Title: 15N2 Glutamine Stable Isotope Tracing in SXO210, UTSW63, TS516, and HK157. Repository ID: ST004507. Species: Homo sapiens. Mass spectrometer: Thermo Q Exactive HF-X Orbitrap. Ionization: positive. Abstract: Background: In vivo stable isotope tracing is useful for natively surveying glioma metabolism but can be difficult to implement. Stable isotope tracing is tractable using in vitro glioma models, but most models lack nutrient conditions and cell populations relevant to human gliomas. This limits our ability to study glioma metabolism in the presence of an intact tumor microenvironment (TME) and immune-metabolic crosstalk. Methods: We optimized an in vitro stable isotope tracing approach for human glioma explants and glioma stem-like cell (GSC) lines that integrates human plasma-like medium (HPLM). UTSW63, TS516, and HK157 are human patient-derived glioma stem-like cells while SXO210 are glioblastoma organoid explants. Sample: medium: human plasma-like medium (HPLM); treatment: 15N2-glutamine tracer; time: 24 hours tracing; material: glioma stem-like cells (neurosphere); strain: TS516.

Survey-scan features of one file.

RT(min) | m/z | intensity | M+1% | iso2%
8.74 | 502.036 | 6.2e4 | - | -
8.74 | 299.093 | 6.0e4 | - | -
8.74 | 307.025 | 5.4e4 | - | -
8.74 | 599.091 | 5.3e4 | - | -
8.74 | 290.144 | 4.9e4 | - | -
8.74 | 105.042 | 4.3e4 | - | -
8.74 | 518.011 | 4.1e4 | - | -
8.74 | 487.026 | 4.0e4 | - | -
8.74 | 198.097 | 3.7e4 | - | -
8.74 | 258.108 | 3.7e4 | - | -
8.74 | 277.061 | 3.6e4 | - | -
8.74 | 275.170 | 2.8e4 | - | -
8.76 | 251.089 | 2.0e5 | - | -
8.76 | 480.055 | 1.9e5 | - | -
8.76 | 248.034 | 1.8e5 | - | -
8.76 | 401.136 | 1.6e5 | - | -
8.76 | 276.118 | 1.5e5 | - | -
8.76 | 541.081 | 1.0e5 | - | -
8.76 | 407.074 | 8.1e4 | - | -
8.76 | 278.112 | 6.8e4 | - | -
8.76 | 391.100 | 6.7e4 | - | -
8.76 | 616.974 | 5.3e4 | - | -
8.76 | 137.058 | 4.7e4 | - | -
8.76 | 120.011 | 4.6e4 | - | -
8.76 | 422.957 | 4.6e4 | - | -
8.76 | 197.053 | 4.5e4 | - | -
8.76 | 263.060 | 4.1e4 | - | -
8.76 | 89.107 | 3.7e4 | - | -
8.76 | 400.976 | 3.2e4 | - | -
8.76 | 343.984 | 2.7e4 | - | -
8.76 | 118.064 | 2.7e4 | - | -
8.78 | 209.058 | 3.8e5 | - | -
8.78 | 361.018 | 2.1e5 | - | -
8.78 | 232.060 | 1.7e5 | - | -
8.78 | 253.044 | 1.2e5 | - | -
8.78 | 247.014 | 1.2e5 | - | -
8.78 | 79.989 | 1.1e5 | - | -
8.78 | 290.083 | 1.0e5 | - | -
8.78 | 496.028 | 9.3e4 | - | -
8.78 | 403.012 | 7.0e4 | - | -
